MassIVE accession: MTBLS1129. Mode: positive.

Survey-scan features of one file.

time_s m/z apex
20 206.885 6.5e4
20 614.811 6.4e4
20 598.838 5.8e4
20 226.948 5.5e4
20 682.800 4.9e4
20 750.788 4.5e4
20 158.963 4.4e4
20 666.827 3.9e4
20 630.787 3.6e4
20 326.885 3.4e4
20 514.876 3.4e4
20 818.778 3.2e4
20 698.773 3.2e4
20 342.860 3.1e4
20 582.865 3.1e4
20 480.835 3.0e4
20 834.751 2.8e4
20 260.895 2.8e4
20 426.820 2.7e4
20 106.948 2.5e4
20 219.080 2.9e4
21 201.931 6.7e4
21 296.066 3.2e5
21 280.092 9.6e4
21 206.053 4.8e4
21 185.957 3.4e4
21 104.106 8.5e5
21 175.119 4.7e5
21 203.051 3.0e5
21 137.068 7.1e4
21 169.983 5.8e4
21 222.028 5.4e4
21 332.956 4.7e4
21 316.981 3.1e4
21 156.074 2.6e4
22 184.072 5.8e5
22 258.110 4.6e5
22 130.048 2.9e5
22 84.042 3.3e4
22 162.111 1.1e6
22 148.058 8.0e4
22 365.105 5.4e4
22 126.019 4.3e4
22 381.077 3.1e4
22 489.116 2.8e4
22 118.086 3.3e5
22 98.983 2.4e5
22 287.242 2.7e5
23 132.076 2.4e6
23 90.053 1.4e5
23 449.076 7.4e4
23 465.051 5.3e4
23 527.159 5.3e4
23 146.115 4.3e4
23 132.342 3.2e4
23 543.134 2.5e4
23 427.095 1.9e5
23 116.068 4.9e4
23 689.212 2.7e4
23 144.099 4.9e4
23 461.272 3.1e4
23 134.116 3.0e4
23 247.041 3.0e4
24 160.131 2.4e5
24 484.116 2.8e4
24 188.125 2.7e4
24 204.123 1.4e6
25 203.050 3.8e4
26 136.929 2.9e4
26 177.957 1.1e5
31 214.917 1.2e6
31 84.958 1.1e6
31 298.042 1.2e5
31 316.052 4.6e4
31 88.950 2.9e4
32 160.131 2.6e4
33 113.031 3.4e4
33 236.067 2.6e4
33 219.014 2.0e5
33 110.008 4.9e4
33 201.004 4.9e4
33 237.027 4.6e4
33 151.999 3.9e4
33 170.009 3.8e4
33 110.972 3.7e4
33 226.958 3.1e4
33 128.982 2.8e4
33 136.021 2.4e4
34 174.989 1.7e5
34 169.033 4.6e4
34 113.960 3.6e4
34 204.121 1.0e6
34 188.021 3.1e4
34 346.994 2.6e4
34 123.053 1.0e6
35 133.028 1.1e5
35 150.054 5.0e4
35 265.023 2.8e4
36 137.044 2.8e6
36 159.025 2.1e5
36 220.995 1.0e5
36 119.033 5.8e4
36 137.316 4.8e4
41 153.038 2.6e5
41 348.067 6.0e4
44 248.146 4.8e4
45 202.177 8.3e4
46 141.955 3.3e4
49 152.053 3.5e4
49 329.027 4.9e4
50 261.054 4.8e4
50 267.056 8.8e4
51 95.045 2.6e4
51 136.073 2.1e5
51 165.052 1.7e5
51 182.078 1.3e5
51 123.042 8.5e4
51 119.046 7.2e4
51 147.041 6.4e4
60 132.100 5.5e4
60 216.050 4.9e4
60 86.094 2.9e4
61 214.917 1.3e6
61 84.958 1.2e6
61 298.041 1.3e5
61 196.166 8.7e4
61 362.886 3.8e4
61 88.951 3.4e4
62 307.082 8.3e4
62 326.056 2.5e4
74 158.024 3.1e4
74 268.103 5.4e5
74 136.059 1.7e5
74 290.083 5.9e4
74 269.103 4.8e4
80 125.983 1.6e5
80 110.005 3.4e4
82 236.070 3.4e4
87 152.054 9.6e4
88 307.042 1.3e5
88 353.038 7.5e4
88 137.044 1.6e6
88 559.150 7.6e5
88 220.995 5.2e4
88 559.392 3.3e4
88 291.070 5.8e5
91 214.917 1.2e6
91 84.958 1.1e6
91 344.876 2.3e5
91 298.042 1.2e5
91 599.083 7.9e4
91 316.052 4.6e4
91 88.951 3.3e4
91 141.000 2.4e4
92 214.089 7.8e4
92 110.009 3.2e4
99 173.078 8.4e4
102 158.027 3.2e4
103 128.017 2.5e4
103 236.073 3.2e4
104 143.997 1.4e5
114 120.082 2.6e6
114 166.086 4.7e5
114 103.055 4.2e5
114 95.049 4.9e4
114 250.038 4.6e4
114 118.066 3.8e4
114 120.338 3.7e4
114 149.060 3.0e4
116 367.151 9.5e4
116 320.096 8.0e4
119 113.964 2.5e4
121 214.917 1.1e6
121 84.958 9.9e5
121 186.922 2.2e5
121 344.876 2.0e5
121 232.927 1.2e5
121 298.042 8.6e4
121 279.093 6.4e4
121 316.052 3.4e4
121 88.951 2.6e4
122 315.678 4.8e4
125 425.250 3.0e4
126 403.717 3.4e4
127 217.107 7.8e5
127 230.141 9.1e4
128 384.116 7.3e4
129 247.128 3.0e4
130 506.463 3.7e4
130 506.261 2.9e4
130 506.662 2.6e4
133 233.159 3.3e4
133 403.553 2.4e4
133 297.169 2.4e4
134 365.213 4.7e5
134 517.262 5.9e4
134 384.184 3.9e4
134 729.412 2.6e4
134 430.705 1.1e5
134 302.195 3.1e4
